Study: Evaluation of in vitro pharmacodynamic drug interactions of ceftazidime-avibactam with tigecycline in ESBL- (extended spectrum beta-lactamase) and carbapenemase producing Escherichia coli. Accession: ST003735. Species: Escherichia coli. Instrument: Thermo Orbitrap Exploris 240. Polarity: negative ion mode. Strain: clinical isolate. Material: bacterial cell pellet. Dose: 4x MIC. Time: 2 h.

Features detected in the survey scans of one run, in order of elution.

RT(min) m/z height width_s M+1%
8.22 179.0383 1.5e5 10 -
8.23 61.0182 1.9e6 6 -
8.23 61.9884 1.3e6 6 -
8.24 127.0015 3.1e5 8 -
8.25 121.0297 7.9e4 52 -
8.26 73.0296 3.1e5 5 -
8.26 235.9738 2.3e5 48 -
8.26 132.8680 1.7e5 4 -
8.26 234.9760 1.5e5 49 -
8.26 218.0065 8.0e4 48 -
8.27 203.0233 2.1e5 51 9
8.28 156.9933 2.8e5 2 -
8.30 61.0181 1.8e6 2 -
8.30 187.0100 7.6e4 41 -
8.31 61.9884 2.1e6 4 -
8.31 61.0182 1.8e6 3 -
8.32 146.9661 2.8e5 3 -
8.33 83.0252 6.5e5 7 -
8.33 202.0292 1.0e5 48 -
8.34 61.0182 1.9e6 3 -
8.34 143.9916 1.1e5 11 -
8.34 136.8634 8.1e4 7 -
8.36 142.9754 4.6e5 12 -
8.36 132.8680 3.3e5 6 -
8.37 201.0257 1.7e6 28 -
8.38 61.0181 1.9e6 5 -
8.38 217.0032 1.3e6 48 -
8.38 83.0251 6.5e5 6 -
8.38 162.9401 4.4e5 9 -
8.38 65.0146 1.5e5 49 -
8.41 105.9896 7.9e4 36 -
8.42 61.0181 1.8e6 2 -
8.42 89.0245 8.5e5 8 -
8.43 202.0265 1.8e5 40 -
8.44 61.0182 1.8e6 4 -
8.45 106.0412 1.1e5 3 -
8.46 61.0181 1.8e6 8 -
8.46 146.9661 1.4e6 7 -
8.46 136.8634 1.0e5 10 -
8.47 89.0245 7.8e5 2 -
8.48 83.0251 4.9e5 3 -
8.48 180.9238 1.1e5 18 -
8.49 119.9471 1.2e5 13 -
8.50 61.0182 1.8e6 4 -
8.50 201.0257 1.6e6 10 -
8.51 112.9857 2.0e5 36 -
8.51 179.0383 7.5e4 4 -
8.53 61.0182 1.8e6 4 -
8.53 250.9817 8.0e4 20 -
8.53 215.0330 7.2e4 26 -
8.54 123.9022 1.6e5 33 -
8.55 61.0181 1.8e6 4 -
8.55 73.0296 3.1e5 16 -
8.60 61.0182 1.9e6 4 -
8.60 215.0675 7.7e4 5 14
8.61 89.0245 7.4e5 3 -
8.61 172.8303 3.0e5 5 8
8.62 136.8634 1.0e5 6 -
8.63 73.0296 3.2e5 14 -
8.63 179.0383 8.9e4 6 -
8.67 208.9348 1.1e5 14 -
8.68 201.0257 1.5e6 4 -
8.68 132.8680 4.6e5 24 -
8.68 179.0383 9.7e4 5 -
8.69 134.8651 2.3e5 30 -
8.69 134.8663 1.3e5 30 -
8.70 61.0182 1.8e6 4 -
8.71 168.8364 6.5e5 9 -
8.71 85.9997 1.0e5 34 -
8.72 172.8304 5.0e5 8 11
8.73 61.0183 1.8e6 3 -
8.73 170.8334 1.0e6 9 -
8.73 134.8948 3.4e5 6 -
8.73 155.0019 2.7e5 18 -
8.73 172.8321 1.3e5 8 -
8.73 136.8918 1.1e5 6 -
8.73 116.9287 9.1e4 11 -
8.73 194.9060 7.7e4 9 -
8.74 119.9471 1.6e5 11 -
8.75 61.0182 1.9e6 4 -
8.76 180.9237 7.2e4 3 -
8.78 83.0251 5.2e5 7 -
8.78 244.0552 2.2e5 2 -
8.79 265.0750 1.9e6 2 10
8.79 159.0777 8.1e5 4 -
8.79 221.0308 7.7e5 2 -
8.79 299.0064 1.9e5 2 -
8.79 352.2136 1.8e5 2 -
8.79 85.0296 1.5e5 2 -
8.79 688.4920 1.3e5 31 -
8.79 171.0276 8.3e4 2 -
8.79 238.9940 7.9e4 2 -
8.79 235.1216 7.9e4 2 -
8.80 403.0005 1.0e6 4 -
8.80 241.0807 5.2e5 4 -
8.80 320.9972 4.2e5 3 -
8.80 179.0383 3.6e5 4 -
8.80 196.9944 2.5e5 3 -
8.80 381.0098 2.2e5 3 -
8.80 470.9877 1.1e5 2 -
8.81 61.2263 1.2e6 3 -
8.81 143.9915 1.0e6 5 -
8.81 485.0033 8.3e5 4 -
8.81 567.0061 8.1e5 6 -
8.81 731.0118 4.0e5 4 -
8.81 390.0012 3.7e5 6 -
8.81 472.0041 2.8e5 2 -
8.81 445.9885 2.8e5 4 -
8.81 388.9852 1.2e5 2 -
8.82 305.0109 1.3e6 5 -
8.82 280.9786 1.2e6 10 -
8.82 118.9697 1.2e6 6 -
8.82 364.9794 8.5e5 7 -
8.82 141.0109 8.2e5 6 -
8.82 283.0286 4.8e5 9 -
8.82 141.0087 4.8e5 4 -
8.82 282.9758 4.2e5 3 -
8.82 276.9919 2.2e5 4 -
8.83 225.0242 8.6e5 13 -
8.83 690.9931 6.3e5 7 -
8.83 365.0321 5.7e5 6 -
8.83 790.0334 4.6e5 13 -
8.83 198.9756 3.2e5 11 -
8.83 308.0309 3.2e5 14 -
8.83 826.0196 2.9e5 9 -
8.83 155.0326 2.7e5 4 -
8.83 610.9872 2.4e5 8 -
8.83 117.2577 2.2e5 11 -
8.84 444.9851 1.8e6 9 -
8.84 141.0399 1.8e6 3 -
8.84 526.9879 1.2e6 9 27
8.84 831.0348 7.4e5 8 -
8.84 390.0344 4.4e5 13 -
8.84 749.0322 4.4e5 6 -
8.84 142.0233 4.2e5 7 -
8.84 867.0203 2.5e5 12 -
8.85 209.0045 2.3e6 13 -
8.85 608.9909 9.6e5 5 -
8.85 872.0365 7.8e5 7 -
8.85 446.9823 5.6e5 10 -
8.85 865.0276 5.3e5 7 -
8.85 554.0399 5.3e5 9 -
8.85 96.7576 5.1e5 9 -
8.85 345.0161 2.0e5 6 -
8.86 70.3380 1.6e6 11 -
8.86 756.0392 1.5e6 9 57
8.86 879.5454 1.2e6 11 104
8.86 783.0252 8.6e5 11 -
8.86 82.0031 2.2e5 14 -
8.87 797.5425 1.3e6 9 -
8.87 718.0457 3.5e5 9 -
8.87 117.2585 3.3e5 11 -
8.87 757.0411 2.5e5 9 -
8.87 137.7591 2.2e5 4 -
8.88 620.0226 7.5e5 13 -
8.88 305.0972 5.9e5 13 -
8.88 363.9859 2.9e5 8 -
8.89 387.0100 1.7e6 7 -
8.89 305.0119 1.4e6 14 -
8.89 469.0074 1.0e6 13 -
8.89 79.4495 6.8e5 11 -
8.89 472.0373 6.3e5 9 -
8.89 551.0044 6.1e5 13 -
8.89 358.9954 3.5e5 9 -
8.89 61.3379 2.8e5 11 -
8.90 717.0428 1.7e6 11 -
8.90 223.0129 4.8e5 11 -
8.90 137.7593 1.9e5 8 -
8.91 447.0351 4.9e5 24 -
8.91 636.0430 4.3e5 12 -
8.91 223.0654 2.8e5 15 -
8.92 386.9247 5.4e5 13 -
8.92 387.1324 4.9e5 13 -
8.92 76.2565 4.3e5 10 -
8.92 469.1693 4.1e5 12 -
8.92 831.5364 3.3e5 9 -
8.92 469.0574 3.3e5 8 -
8.92 656.9962 2.6e5 20 -
8.93 387.0112 1.4e6 11 -
8.93 304.9525 5.6e5 9 -
8.93 872.5377 3.7e5 6 -
8.93 468.8943 3.2e5 9 -
8.93 222.9753 2.2e5 12 -
8.93 401.0421 1.8e5 9 -
8.94 141.0119 8.1e5 4 -
8.94 387.0136 7.9e5 8 -
8.94 440.9986 2.2e5 10 -
8.95 158.9392 4.3e5 5 -
8.95 748.0713 4.0e5 5 -
8.96 809.0216 2.6e5 15 -
8.97 420.0604 1.3e6 6 -
8.97 304.9498 5.1e5 16 -
8.97 666.0689 5.0e5 7 -
8.97 96.7576 3.2e5 6 -
8.97 686.0165 1.9e5 4 -
8.98 338.0570 9.3e5 6 -
8.98 416.0533 7.0e5 6 -
8.98 334.0497 5.3e5 6 -
8.98 784.0282 2.3e5 5 -
8.98 155.0327 1.8e5 6 -
8.99 502.0630 1.1e6 6 -
8.99 88.0405 9.1e5 9 -
8.99 584.0659 8.8e5 5 -
8.99 498.0561 6.2e5 5 -
8.99 256.0538 3.9e5 6 -
8.99 731.0118 3.5e5 9 -
8.99 580.0588 3.4e5 5 -
8.99 223.0266 3.4e5 5 -
8.99 662.0618 3.2e5 5 -
8.99 772.9961 1.5e5 9 -
9.00 92.0476 1.6e6 11 -
9.00 170.0436 9.3e5 8 -
9.00 196.9945 4.2e5 13 -
9.00 223.0130 3.8e5 6 -
9.00 463.0125 2.4e5 11 -
9.01 172.9581 3.2e5 11 -
9.01 410.9877 1.4e5 10 -
9.01 252.0467 1.3e5 4 -
9.02 141.0389 8.2e5 2 -
9.02 387.1279 1.9e5 6 -
9.02 363.9857 1.3e5 5 -
9.04 141.0282 2.1e5 6 -
9.04 509.0218 2.0e5 12 -
9.04 821.0017 1.4e5 7 -
9.05 305.0352 6.9e5 7 -
9.05 649.0090 5.2e5 14 21
9.05 529.0376 1.7e5 7 -
9.05 790.5348 1.3e5 3 -
9.06 323.0840 4.4e5 5 -
9.06 141.0242 3.2e5 7 -
9.06 487.0900 3.0e5 5 -
9.06 390.0012 2.9e5 26 -
9.06 427.0190 2.8e5 17 -
9.06 569.0927 1.8e5 4 -
9.06 552.9905 1.5e5 6 -
9.06 850.5253 1.4e5 4 -
9.06 568.0096 9.6e4 10 -
9.07 241.0808 1.4e6 6 12
9.07 405.0872 3.7e5 4 -
9.07 381.0100 1.7e5 23 -
9.07 269.2124 1.4e5 97 -
9.07 802.0139 1.2e5 4 -
9.08 122.0645 1.5e6 3 -
9.08 159.0777 1.2e6 6 -
9.08 345.0160 2.5e5 21 -
9.08 574.9935 2.1e5 16 -
9.08 486.0068 1.3e5 10 -
9.08 790.0323 1.3e5 4 -
9.08 225.9946 1.2e5 18 -
9.08 99.0064 1.0e5 6 -
9.09 143.9915 1.1e6 25 -
9.09 143.0237 1.2e5 6 -
9.09 141.0297 1.1e5 9 -
9.09 634.9931 8.6e4 10 -
9.10 304.1312 1.7e5 4 -
9.10 738.9991 1.7e5 16 -
9.10 528.9847 1.2e5 6 -
9.10 404.9986 7.5e4 9 -
9.11 696.0854 3.4e5 8 -
9.11 367.0708 1.2e5 6 -
9.11 545.0155 1.1e5 9 -
9.11 843.0161 7.4e4 3 -
9.12 364.0608 1.4e5 10 -
9.12 448.0370 1.0e5 4 -
9.12 446.0635 9.8e4 8 -
9.13 450.0771 1.3e6 8 10
9.13 203.0643 3.4e5 8 -
9.13 518.0643 1.1e5 8 -
9.13 282.0574 8.8e4 5 -
9.13 487.0014 8.0e4 4 -
9.14 286.0707 1.1e6 8 -
9.14 532.0798 7.5e5 9 16
9.14 320.9972 5.0e5 22 -
9.14 141.0411 4.1e5 2 -
9.14 76.0315 2.9e5 8 -
9.14 778.0883 1.6e5 9 -
9.14 206.0388 9.5e4 11 -
9.15 207.0421 1.7e6 9 -
9.15 368.0742 1.4e6 8 7
9.15 614.0824 4.7e5 8 20
9.15 200.0543 4.3e5 9 -
9.15 190.0520 2.4e5 13 -
9.15 263.1046 1.9e5 6 -
9.15 203.0288 1.3e5 8 -
9.15 431.1246 1.2e5 5 -
9.15 449.0738 1.0e5 8 -
9.15 276.9919 9.7e4 21 -
9.15 60.0200 7.7e4 6 -
9.16 267.1181 1.1e6 6 -
9.16 141.0397 7.5e5 7 -
9.16 118.0511 2.7e5 11 -
9.16 354.0585 1.5e5 8 -
9.16 266.1148 1.5e5 5 -
9.16 285.0673 1.1e5 8 -
9.16 223.0130 8.8e4 9 -
9.16 531.0764 8.2e4 4 -
9.16 349.1214 7.4e4 5 -
9.17 121.0612 2.3e5 13 -
9.17 180.0232 1.2e5 10 -
9.17 85.0295 1.0e5 6 -
9.17 287.0739 8.2e4 5 -
9.18 124.0518 1.8e5 9 -
9.18 436.0615 1.4e5 9 -
9.18 75.0088 9.4e4 28 -
9.18 114.0562 7.8e4 8 -
9.18 366.0341 7.2e4 10 -
9.19 355.1661 1.9e5 7 -
9.20 232.0940 3.1e5 7 -
9.20 292.1153 8.8e4 8 -
9.21 116.9726 5.8e5 17 -
9.21 142.0622 1.1e5 7 -
9.21 295.0897 9.7e4 9 -
9.22 268.0707 1.2e5 7 -
9.23 85.0295 1.9e5 4 -
9.23 305.0142 1.4e5 7 -
9.24 61.9884 1.5e6 17 -
9.24 141.0404 3.8e5 5 -
9.26 141.0141 7.6e5 7 -
9.26 253.1448 1.1e5 16 -
9.26 221.1548 1.0e5 22 -
9.26 285.0263 8.2e4 12 -
9.27 688.4920 1.3e5 14 -
9.28 140.9943 4.0e5 7 -
9.28 266.0785 2.6e5 15 -
9.28 352.2135 2.0e5 25 -
9.28 267.0718 1.2e5 10 -
9.29 65.0146 1.6e5 57 -
9.29 294.1793 9.7e4 16 -
9.30 156.9910 8.2e5 22 6
9.30 258.1823 1.8e5 6 -
9.31 61.9884 1.9e6 4 -
9.31 266.0744 1.3e5 11 -
9.31 375.1795 1.1e5 21 -
9.31 605.0041 8.7e4 19 -
9.31 716.5232 7.3e4 7 -
9.32 179.0383 4.9e5 33 -
9.32 222.0304 2.3e5 13 -
9.32 448.1503 7.2e4 9 -
9.33 119.0171 7.4e5 23 -
9.33 85.0296 3.6e5 10 5
9.33 307.0676 3.1e5 9 -
9.33 367.0892 1.8e5 10 9
9.33 170.0921 1.1e5 229 -
9.33 493.0846 9.8e4 9 -
9.33 234.9760 8.7e4 59 -
9.33 251.0593 8.2e4 22 -
9.34 167.0328 9.7e4 7 -
9.35 323.0446 3.1e5 14 -
9.35 303.0340 1.4e5 13 -
9.35 689.4949 7.3e4 11 -
9.36 141.0403 2.6e5 7 -
9.36 358.9954 1.7e5 28 -
9.37 140.9944 2.9e5 9 -
9.38 141.0416 8.4e4 3 -
9.39 425.0586 8.2e4 10 -
9.40 61.0181 2.3e6 3 -
9.40 61.9884 1.9e6 2 -
9.41 235.1215 7.6e4 29 -
9.43 121.0886 1.6e5 156 -
9.45 141.0405 2.0e5 3 -
9.47 73.0296 4.1e5 36 -
9.47 141.0396 1.9e5 4 -
9.48 156.9911 9.3e5 53 -
9.48 83.0252 4.7e5 17 -
9.49 129.9760 1.5e5 21 -
9.49 158.9892 7.5e4 103 -
9.51 169.0556 7.4e4 10 -
9.53 83.0252 4.7e5 3 -
9.54 140.9953 1.0e5 4 -
9.55 134.0474 1.2e5 128 -
9.56 137.1047 2.0e5 313 -
9.57 140.9940 1.7e5 9 -
9.58 61.0182 2.2e6 3 -
9.58 85.9997 7.5e4 140 -
9.59 119.0172 2.8e5 41 -
9.59 141.0396 1.6e5 4 -
9.60 61.0182 2.1e6 6 -
9.60 83.0252 5.6e5 6 -
9.61 116.9727 2.8e5 14 -
9.61 203.0233 1.4e5 41 -
9.69 201.0257 9.3e5 60 -
9.69 121.9442 7.9e4 34 -
9.72 202.0265 1.1e5 131 -
9.73 83.0252 5.5e5 4 -
9.73 168.0028 7.4e4 26 -
9.74 61.0183 1.9e6 4 -
9.74 61.9891 1.0e5 2 -
9.75 77.0286 1.7e6 4 -
9.75 142.0204 9.1e5 11 2
9.76 119.9472 2.2e5 36 -
9.76 141.0411 7.9e4 5 -
9.77 74.0248 4.5e5 4 -
9.77 122.0646 2.9e5 13 -
9.77 293.0288 1.1e5 19 -
9.78 159.0318 4.3e5 6 -
9.78 89.0245 3.9e5 29 -
9.78 172.9581 2.5e5 110 -
9.78 162.0063 2.4e5 6 -
9.78 196.9945 2.2e5 40 -
9.78 323.0381 7.5e4 6 -
